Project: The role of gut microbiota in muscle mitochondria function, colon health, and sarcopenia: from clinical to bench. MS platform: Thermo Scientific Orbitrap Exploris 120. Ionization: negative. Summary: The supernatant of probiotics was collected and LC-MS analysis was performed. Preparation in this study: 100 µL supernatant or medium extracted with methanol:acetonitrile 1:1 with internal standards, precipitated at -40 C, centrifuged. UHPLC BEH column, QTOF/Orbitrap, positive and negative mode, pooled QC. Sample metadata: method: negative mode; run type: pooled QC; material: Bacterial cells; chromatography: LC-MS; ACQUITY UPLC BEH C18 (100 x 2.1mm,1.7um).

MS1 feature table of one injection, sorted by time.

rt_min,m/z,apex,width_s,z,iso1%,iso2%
0.77,75.0,6.3e5,16,-,-,-
0.77,314.2,6.1e5,4,-,-,-
0.77,376.2,2.4e5,5,-,-,-
0.79,180.1,7.3e5,6,-,-,-
0.79,225.1,5.4e5,10,-,-,-
0.79,324.1,2.8e5,6,-,-,-
0.79,239.1,2.7e5,12,-,-,-
0.79,676.4,2.4e5,6,-,-,-
0.79,371.2,1.4e5,6,-,-,-
0.80,777.4,1.7e6,6,1,38,13
0.80,127.1,1.7e6,4,-,-,-
0.80,172.1,1.2e6,11,-,-,-
0.80,293.1,1.1e6,9,-,-,-
0.80,693.4,1.0e6,5,1,45,-
0.80,269.1,9.8e5,13,-,-,-
0.80,331.1,9.1e5,4,-,-,-
0.80,254.1,6.9e5,4,-,-,-
0.80,159.1,6.8e5,11,-,-,-
0.80,192.0,6.8e5,11,-,-,-
0.80,760.4,5.4e5,5,-,-,-
0.80,673.4,4.4e5,8,1,29,-
0.80,468.2,3.3e5,6,-,-,-
0.80,382.2,2.9e5,11,-,-,-
0.80,503.3,1.8e5,5,-,-,-
0.80,369.1,1.6e5,9,-,-,-
0.80,352.1,1.1e5,8,-,-,-
0.81,305.1,8.5e5,5,-,-,-
0.81,717.4,5.5e5,4,-,-,-
0.81,315.1,4.3e5,11,-,-,-
0.81,98.0,2.4e5,7,-,-,-
0.81,633.4,2.0e5,3,-,-,-
0.81,346.1,1.1e5,5,-,-,-
0.82,317.1,9.4e5,4,-,-,-
0.82,761.4,6.1e5,3,-,-,-
0.82,821.4,5.8e5,8,-,-,-
0.82,721.4,5.7e5,3,-,-,-
0.82,780.4,3.4e5,3,-,-,-
0.82,737.4,3.3e5,9,-,-,-
0.83,805.4,2.1e6,4,1,40,-
0.83,157.1,1.2e6,3,-,-,-
0.83,229.1,1.1e6,9,-,-,-
0.83,332.1,2.4e5,5,-,-,-
0.83,396.2,1.6e5,9,-,-,-
0.84,363.2,5.8e5,4,-,-,-
0.84,174.0,3.4e5,9,-,-,-
0.85,351.1,6.0e5,5,-,-,-
0.85,258.1,4.8e5,19,-,-,-
0.85,302.1,1.3e5,9,-,-,-
0.86,431.2,8.2e5,5,-,-,-
0.86,232.1,2.4e5,9,-,-,-
0.86,534.2,2.0e5,3,-,-,-
0.87,765.4,5.8e5,7,1,40,-
0.87,395.1,3.6e5,3,-,-,-
0.87,81.0,2.5e5,15,-,-,-
0.87,340.2,1.9e5,8,-,-,-
0.87,336.1,1.9e5,3,-,-,-
0.88,224.1,1.0e6,4,1,25,-
0.88,406.2,4.2e5,4,-,-,-
0.88,865.5,2.7e5,3,-,-,-
0.88,804.4,2.5e5,7,-,-,-
0.88,195.1,2.0e5,3,-,-,-
0.90,243.1,2.1e6,5,-,-,-
0.90,362.1,1.3e6,5,-,-,-
0.90,428.2,1.2e6,17,-,-,-
0.90,459.2,9.0e5,9,1,23,-
0.90,824.4,3.8e5,6,-,-,-
0.90,270.1,3.7e5,9,-,-,-
0.90,740.4,1.9e5,6,-,-,-
0.91,849.4,1.5e6,9,1,43,16
0.91,221.1,8.4e5,6,-,-,-
0.91,384.1,3.4e5,4,-,-,-
0.91,105.0,3.0e5,15,-,-,-
0.92,242.2,1.7e6,3,-,-,-
0.92,290.1,8.9e5,11,-,-,-
0.92,329.2,6.0e5,5,-,-,-
0.93,219.1,2.0e6,7,-,-,-
0.93,135.0,8.9e5,5,-,-,-
0.93,307.1,5.7e5,9,-,-,-
0.93,368.1,4.4e5,7,-,-,-
0.93,381.2,4.2e5,3,-,-,-
0.94,893.5,1.3e6,6,1,46,-
0.94,809.4,6.1e5,5,1,47,-
0.94,857.4,4.2e5,5,-,-,-
0.94,868.4,2.1e5,9,-,-,-
0.94,784.4,1.9e5,3,-,-,-
0.95,171.0,1.8e6,5,-,-,-
0.95,80.0,7.1e5,5,-,-,-
0.95,901.4,4.9e5,3,-,-,-
0.96,97.0,2.1e6,5,-,-,-
0.96,213.0,1.4e6,4,-,-,-
0.96,205.0,9.9e5,7,-,-,-
0.96,242.0,9.3e5,7,-,-,-
0.96,173.0,8.8e5,12,-,-,-
0.96,937.5,3.7e5,10,-,-,-
0.96,419.1,2.6e5,3,-,-,-
0.97,300.0,9.5e5,3,-,-,-
0.97,397.9,3.8e5,7,-,-,-
0.97,103.0,3.4e5,6,-,-,-
0.97,242.5,1.8e5,6,-,-,-
0.98,375.1,2.1e6,5,1,25,-
0.98,361.0,1.7e6,5,-,-,-
0.98,262.1,9.7e5,15,-,-,-
0.98,230.1,6.2e5,13,-,-,-
0.98,315.2,3.2e5,7,-,-,-
0.98,365.2,1.9e5,8,-,-,-
0.99,390.2,5.4e5,5,-,-,-
0.99,108.0,2.8e5,11,-,-,-
0.99,319.2,2.2e5,13,-,-,-
1.01,265.1,1.4e6,16,-,-,-
1.01,215.1,8.6e5,8,-,-,-
1.01,224.1,8.5e5,5,-,-,-
1.01,140.0,5.9e5,6,-,-,-
1.01,343.1,5.6e5,4,-,-,-
1.01,268.1,2.0e5,8,-,-,-
1.01,865.5,1.8e5,7,-,-,-
1.01,938.5,1.7e5,6,-,-,-
1.02,202.1,1.8e6,13,-,-,-
1.02,503.1,9.4e5,6,1,42,-
1.02,156.0,5.6e5,4,-,-,-
1.02,142.1,3.3e5,17,-,-,-
1.02,405.2,2.6e5,7,-,-,-
1.02,396.2,1.5e5,10,-,-,-
1.03,255.2,1.2e6,5,-,-,-
1.03,86.0,6.4e5,25,-,-,-
1.03,153.1,6.3e5,4,-,-,-
1.03,347.1,2.6e5,12,-,-,-
1.04,345.1,1.3e6,5,-,-,-
1.04,289.1,1.0e6,11,-,-,-
1.04,371.1,9.2e5,6,-,-,-
1.04,84.0,6.3e5,19,-,-,-
1.04,303.1,5.9e5,7,1,30,-
1.04,351.2,5.3e5,3,-,-,-
1.04,294.1,5.0e5,9,-,-,-
1.04,475.1,4.5e5,4,-,-,-
1.04,367.2,4.4e5,2,-,-,-
1.04,359.1,3.8e5,9,-,-,-
1.04,96.0,3.6e5,6,-,-,-
1.04,440.2,3.2e5,5,-,-,-
1.04,408.2,2.1e5,5,-,-,-
1.04,489.3,2.0e5,3,-,-,-
1.04,395.1,1.7e5,5,-,-,-
1.04,391.2,1.3e5,8,-,-,-
1.05,114.1,1.7e6,10,-,-,-
1.05,157.1,1.5e6,9,-,-,-
1.05,237.1,1.1e6,5,-,-,-
1.05,438.2,6.3e5,5,-,-,-
1.05,450.3,5.9e5,4,-,-,-
1.05,434.2,5.0e5,5,-,-,-
1.05,236.1,4.9e5,8,-,-,-
1.05,335.2,4.5e5,17,-,-,-
1.05,119.0,3.2e5,16,-,-,-
1.05,310.1,3.1e5,15,-,-,-
1.05,203.1,2.6e5,14,-,-,-
1.05,259.1,2.3e5,6,-,-,-
1.05,180.1,2.0e5,13,-,-,-
1.05,217.1,2.0e5,8,-,-,-
1.05,261.1,1.8e5,15,-,-,-
1.05,458.2,1.6e5,3,-,-,-
1.05,448.1,1.5e5,5,-,-,-
1.06,71.0,2.6e6,15,-,-,-
1.06,281.1,1.9e6,4,1,16,-
1.06,404.1,1.3e6,4,-,-,-
1.06,139.0,6.0e5,12,-,-,-
1.06,227.1,5.0e5,17,-,-,-
1.06,367.2,4.3e5,3,-,-,-
1.06,909.5,3.2e5,8,1,50,-
1.06,349.1,2.8e5,15,-,-,-
1.06,164.0,2.5e5,20,-,-,-
1.06,296.1,2.3e5,7,-,-,-
1.06,91.0,1.8e5,13,-,-,-
1.06,825.5,1.6e5,7,-,-,-
1.06,912.5,1.4e5,6,-,-,-
1.06,892.5,8.2e4,5,-,-,-
1.07,420.1,1.7e6,4,1,19,-
1.07,178.1,5.4e5,8,-,-,-
1.07,102.0,8.8e4,5,-,-,-
1.08,280.0,1.2e6,7,-,-,-
1.08,255.2,9.4e5,13,-,-,-
1.08,256.1,6.9e5,22,-,-,-
1.08,454.2,5.2e5,7,-,-,-
1.08,342.1,1.4e5,10,-,-,-
1.09,207.1,9.5e5,5,-,-,-
1.09,254.1,4.3e5,7,-,-,-
1.09,83.0,3.7e5,15,-,-,-
1.09,1020.5,1.9e5,6,-,-,-
1.11,382.2,8.9e5,8,-,-,-
1.11,111.0,5.7e5,17,-,-,-
1.11,393.1,1.7e5,8,-,-,-
1.11,397.0,1.5e5,7,-,-,-
1.11,298.1,1.3e5,9,-,-,-
1.11,74.0,1.3e5,3,-,-,-
1.11,457.1,9.0e4,3,-,-,-
1.12,311.1,2.0e6,7,1,19,-
1.12,220.1,1.8e6,11,-,-,-
1.12,301.1,1.5e6,15,1,18,-
1.12,145.1,1.2e6,11,-,-,-
1.12,260.1,1.2e6,13,-,-,-
1.12,348.0,1.1e6,11,-,-,-
1.12,332.0,7.8e5,11,-,-,-
1.12,183.0,6.6e5,11,-,-,-
1.12,373.1,4.7e5,8,-,-,-
1.12,356.2,2.7e5,9,-,-,-
1.12,378.9,2.0e5,9,-,-,-
1.12,344.1,1.8e5,11,-,-,-
1.12,433.2,1.6e5,13,-,-,-
1.12,182.1,1.5e5,4,-,-,-
1.12,340.2,1.3e5,11,-,-,-
1.12,345.2,1.3e5,9,-,-,-
1.12,94.0,1.2e5,10,-,-,-
1.12,480.1,1.1e5,3,-,-,-
1.12,426.1,1.1e5,9,-,-,-
1.12,980.5,8.7e4,7,-,-,-
1.13,85.0,1.3e6,16,-,-,-
1.13,363.0,1.2e6,9,-,-,-
1.13,381.1,9.1e5,5,-,-,-
1.13,128.0,8.9e5,11,-,-,-
1.13,167.0,6.7e5,11,-,-,-
1.13,73.0,4.5e5,16,-,-,-
1.13,406.1,3.4e5,11,-,-,-
1.13,350.1,3.2e5,11,-,-,-
1.13,155.0,2.6e5,14,-,-,-
1.13,247.0,2.5e5,5,-,-,-
1.13,350.2,2.4e5,7,-,-,-
1.13,415.2,1.9e5,3,-,-,-
1.13,138.0,1.7e5,17,-,-,-
1.13,953.5,1.6e5,15,-,-,-
1.13,293.2,1.6e5,11,-,-,-
1.13,318.0,1.2e5,11,-,-,-
1.13,869.5,1.0e5,9,-,-,-
1.13,328.1,9.9e4,4,-,-,-
1.14,320.0,2.2e6,7,-,-,-
1.14,143.0,7.8e5,14,-,-,-
1.14,75.0,5.0e5,17,-,-,-
1.14,193.0,4.5e5,7,-,-,-
1.14,98.0,3.1e5,17,-,-,-
1.14,437.0,2.1e5,12,-,-,-
1.14,239.1,2.0e5,15,-,-,-
1.14,151.1,1.8e5,15,-,-,-
1.14,431.2,8.9e4,8,-,-,-
1.15,195.1,3.3e5,7,-,-,-
1.15,1064.5,1.2e5,7,1,48,-
1.15,401.1,1.1e5,5,-,-,-
1.16,392.1,7.7e5,7,-,-,-
1.16,484.1,4.8e5,5,-,-,-
1.16,181.0,2.1e5,13,-,-,-
1.16,364.0,1.5e5,9,-,-,-
1.16,360.1,1.2e5,7,-,-,-
1.16,954.5,1.1e5,7,-,-,-
1.16,422.2,7.9e4,4,-,-,-
1.16,395.1,7.4e4,5,-,-,-
1.17,313.1,1.2e6,6,1,18,-
1.17,188.0,1.0e6,9,-,-,-
1.17,375.1,5.3e5,5,-,-,-
1.17,384.1,3.7e5,5,-,-,-
1.17,270.1,2.3e5,7,-,-,-
1.17,90.0,1.9e5,12,-,-,-
1.17,322.1,1.4e5,7,-,-,-
1.17,502.2,8.9e4,6,-,-,-
1.17,324.1,8.4e4,11,-,-,-
1.17,429.3,7.7e4,7,-,-,-
1.17,396.2,7.6e4,4,-,-,-
1.17,439.2,7.5e4,7,-,-,-
1.18,352.1,4.1e5,5,-,-,-
1.18,339.1,1.6e5,7,-,-,-
1.18,106.0,1.4e5,12,-,-,-
1.19,267.1,1.6e6,14,1,9,-
1.19,353.0,9.6e5,5,1,16,-
1.19,252.0,8.1e5,11,-,-,-
1.19,329.2,7.9e5,10,1,27,-
1.19,189.0,6.5e5,11,-,-,-
1.19,369.1,3.4e5,5,1,36,-
1.19,174.0,3.3e5,8,-,-,-
1.19,283.3,3.3e5,17,-,-,-
1.19,242.1,3.3e5,6,-,-,-
1.19,461.2,2.5e5,5,-,-,-
1.19,533.2,2.0e5,4,-,-,-
1.19,498.3,2.0e5,12,-,-,-
1.19,208.1,1.8e5,9,-,-,-
1.19,327.2,1.5e5,7,-,-,-
1.19,448.2,1.2e5,5,-,-,-
1.19,100.0,1.2e5,13,-,-,-
1.19,485.1,1.2e5,6,-,-,-
1.19,408.1,8.9e4,7,-,-,-
1.20,340.0,1.5e6,6,1,13,-
1.20,112.0,1.4e6,31,-,-,-
1.20,224.1,1.1e6,5,1,13,-
1.20,273.1,9.6e5,13,-,-,-
1.20,317.1,8.4e5,5,-,-,-
1.20,356.3,7.4e5,9,1,24,25
1.20,330.1,6.3e5,5,-,-,-
1.20,325.1,6.2e5,5,-,-,-
1.20,229.0,6.0e5,6,-,-,-
1.20,124.0,3.8e5,9,-,-,-
1.20,383.1,3.3e5,9,-,-,-
1.20,411.1,2.3e5,5,-,-,-
1.20,181.1,2.2e5,5,-,-,-
1.20,222.1,2.1e5,12,-,-,-
1.20,232.0,2.1e5,11,-,-,-
1.20,433.2,2.0e5,7,-,-,-
1.20,377.2,2.0e5,9,-,-,-
1.20,176.0,1.6e5,17,-,-,-
1.20,80.0,1.1e5,7,-,-,-
1.20,144.0,1.0e5,9,-,-,-
1.20,368.1,9.3e4,3,-,-,-
1.20,465.2,8.6e4,7,-,-,-
1.22,253.1,5.0e5,6,-,-,-
1.22,248.1,2.4e5,11,-,-,-
1.22,445.2,2.2e5,6,1,31,-
1.22,334.1,2.0e5,5,-,-,-
1.22,156.1,1.6e5,12,-,-,-
1.22,556.2,1.4e5,5,-,-,-
1.22,397.2,8.3e4,11,-,-,-
1.22,533.0,8.2e4,3,-,-,-
1.23,105.0,2.1e6,9,-,-,-
1.23,184.1,2.0e6,5,-,-,-
1.23,141.0,7.4e5,14,-,-,-
1.23,331.1,5.2e5,9,-,-,-
1.23,327.1,2.3e5,7,-,-,-
1.23,308.1,2.1e5,7,-,-,-
1.23,246.1,1.8e5,5,-,-,-
1.23,419.2,1.0e5,5,-,-,-
1.24,258.0,9.3e5,7,-,-,-
1.24,365.9,7.9e5,7,-,-,-
1.24,376.2,7.9e5,9,-,-,-
1.24,99.0,4.4e5,19,-,-,-
1.24,374.2,3.1e5,9,-,-,-
1.24,241.2,2.5e5,10,-,-,-
1.24,485.3,1.6e5,6,-,-,-
1.24,336.2,1.0e5,4,-,-,-
1.24,438.1,8.6e4,3,-,-,-
1.25,169.1,8.1e5,5,-,-,-
1.25,205.0,5.6e5,3,-,-,-
1.25,209.1,2.8e5,5,-,-,-
1.25,447.1,1.6e5,3,-,-,-
1.25,268.1,1.4e5,3,-,-,-
1.25,102.0,8.9e4,7,-,-,-
1.26,414.1,9.0e5,3,1,19,-
1.26,424.1,2.9e5,4,-,-,-
1.26,421.2,2.6e5,5,-,-,-
1.26,351.1,1.3e5,3,-,-,-
1.27,361.1,2.1e5,3,-,-,-
1.28,187.0,1.4e6,5,-,-,-
1.28,378.1,7.7e5,3,-,-,-
1.28,482.1,3.5e5,4,-,-,-
1.28,432.1,2.5e5,5,-,-,-
1.29,487.1,1.3e6,4,1,23,-
1.29,287.1,6.3e5,12,-,-,-
1.29,405.1,5.8e5,6,-,-,-
1.29,409.1,1.7e5,5,-,-,-
1.30,84.0,7.1e5,5,-,-,-
1.32,105.0,8.7e5,11,-,-,-
1.33,200.1,1.8e6,6,-,-,-
1.33,306.1,1.5e6,7,-,-,-
1.33,110.0,5.0e5,7,-,-,-
1.33,480.2,3.1e5,7,-,-,-
1.33,70.2,2.4e5,3,-,-,-
1.33,393.2,1.6e5,10,-,-,-
1.34,399.1,3.0e5,9,-,-,-
1.35,973.5,3.5e5,9,-,-,-
1.35,797.4,2.1e5,8,-,-,-
1.35,975.5,2.1e5,7,-,-,-
1.35,70.3,1.8e5,3,-,-,-
1.36,291.1,7.1e5,15,-,-,-
1.36,292.1,4.8e5,9,-,-,-
1.38,220.0,1.1e6,4,-,-,-
1.38,222.1,3.1e5,5,-,-,-
1.38,75.0,2.0e5,3,-,-,-
1.39,259.1,1.3e6,4,-,-,-
1.39,212.0,1.2e6,10,-,-,-
1.39,234.1,1.1e6,11,-,-,-
1.39,198.1,9.6e5,5,-,-,-
1.39,201.0,9.3e5,11,-,-,-
1.39,411.1,5.3e5,7,-,-,-
1.39,342.2,5.0e5,3,-,-,-
1.39,150.0,4.5e5,3,-,-,-
1.39,264.1,2.5e5,6,-,-,-
1.39,114.1,2.5e5,5,-,-,-
1.39,153.0,2.4e5,11,-,-,-
1.39,253.1,1.9e5,5,-,-,-
1.39,252.1,1.7e5,3,-,-,-
1.39,294.1,1.5e5,3,-,-,-
1.40,329.1,1.6e6,4,-,-,-
1.40,148.0,1.1e6,8,-,-,-
1.40,226.0,6.4e5,9,-,-,-
1.40,262.1,5.5e5,26,-,-,-
1.40,228.0,5.1e5,11,-,-,-
1.40,374.2,4.7e5,5,-,-,-
1.40,333.1,4.5e5,8,-,-,-
1.40,412.2,4.1e5,6,-,-,-
1.40,261.1,3.7e5,5,-,-,-
1.40,174.0,3.1e5,5,-,-,-
1.40,1017.5,3.0e5,6,-,-,-
1.40,246.1,2.8e5,6,-,-,-
1.40,164.1,2.5e5,3,-,-,-
1.40,318.1,2.5e5,3,-,-,-
1.40,219.0,2.4e5,5,-,-,-
1.40,413.1,2.3e5,8,-,-,-
1.40,485.3,2.2e5,5,-,-,-
1.40,442.1,2.1e5,5,-,-,-
1.40,308.1,1.8e5,3,-,-,-
